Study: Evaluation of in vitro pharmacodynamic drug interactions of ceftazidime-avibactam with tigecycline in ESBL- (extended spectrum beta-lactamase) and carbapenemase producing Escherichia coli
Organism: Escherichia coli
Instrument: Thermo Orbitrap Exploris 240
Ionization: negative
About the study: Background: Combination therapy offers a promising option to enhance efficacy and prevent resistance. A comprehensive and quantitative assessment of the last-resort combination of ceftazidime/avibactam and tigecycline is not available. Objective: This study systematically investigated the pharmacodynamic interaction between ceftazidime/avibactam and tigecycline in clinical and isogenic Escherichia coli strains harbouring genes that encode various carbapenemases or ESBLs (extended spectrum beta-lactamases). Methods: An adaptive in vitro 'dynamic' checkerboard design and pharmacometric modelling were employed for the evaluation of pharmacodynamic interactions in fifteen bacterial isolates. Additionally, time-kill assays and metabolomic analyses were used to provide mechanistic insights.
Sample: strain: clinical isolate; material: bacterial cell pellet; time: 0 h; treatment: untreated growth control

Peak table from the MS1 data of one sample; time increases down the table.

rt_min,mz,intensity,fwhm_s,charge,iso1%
2.99,159.068,1.7e5,4,-,-
2.99,194.974,1.6e5,3,-,-
2.99,275.012,1.1e5,3,-,-
3.00,107.036,3.8e5,5,-,-
3.00,145.052,3.0e5,4,-,-
3.00,124.052,2.8e5,6,-,-
3.00,107.045,2.8e5,4,-,-
3.00,130.041,2.0e5,6,-,-
3.00,163.063,1.8e5,4,-,-
3.00,120.057,1.8e5,4,-,-
3.00,186.079,1.8e5,5,-,-
3.00,157.052,1.7e5,6,-,-
3.00,133.052,1.7e5,6,-,-
3.00,172.830,1.5e5,11,1,9
3.00,121.052,1.3e5,4,-,-
3.00,148.052,1.2e5,4,-,-
3.00,147.068,1.1e5,4,-,-
3.00,136.052,1.1e5,5,-,-
3.01,169.834,6.6e5,11,-,-
3.02,151.007,5.9e5,6,1,5
3.02,195.088,4.7e5,9,-,-
3.02,170.834,2.9e5,11,-,-
3.02,168.837,1.9e5,11,-,-
3.02,149.028,1.1e5,14,-,-
3.04,229.156,2.1e5,12,-,-
3.05,132.868,7.2e5,4,-,-
3.05,136.863,1.7e5,6,-,-
3.05,180.924,1.7e5,12,-,-
3.06,194.856,2.8e5,4,-,-
3.06,196.853,1.6e5,4,-,-
3.06,217.878,1.1e5,4,-,-
3.07,197.852,2.2e5,4,-,-
3.08,161.914,3.8e5,2,-,-
3.08,195.855,1.6e5,5,-,-
3.08,421.141,1.5e5,7,1,19
3.09,221.875,1.2e6,12,-,-
3.09,223.873,6.3e5,12,-,-
3.09,213.985,1.8e5,6,-,-
3.09,171.068,1.2e5,4,-,-
3.11,225.870,1.5e5,5,-,-
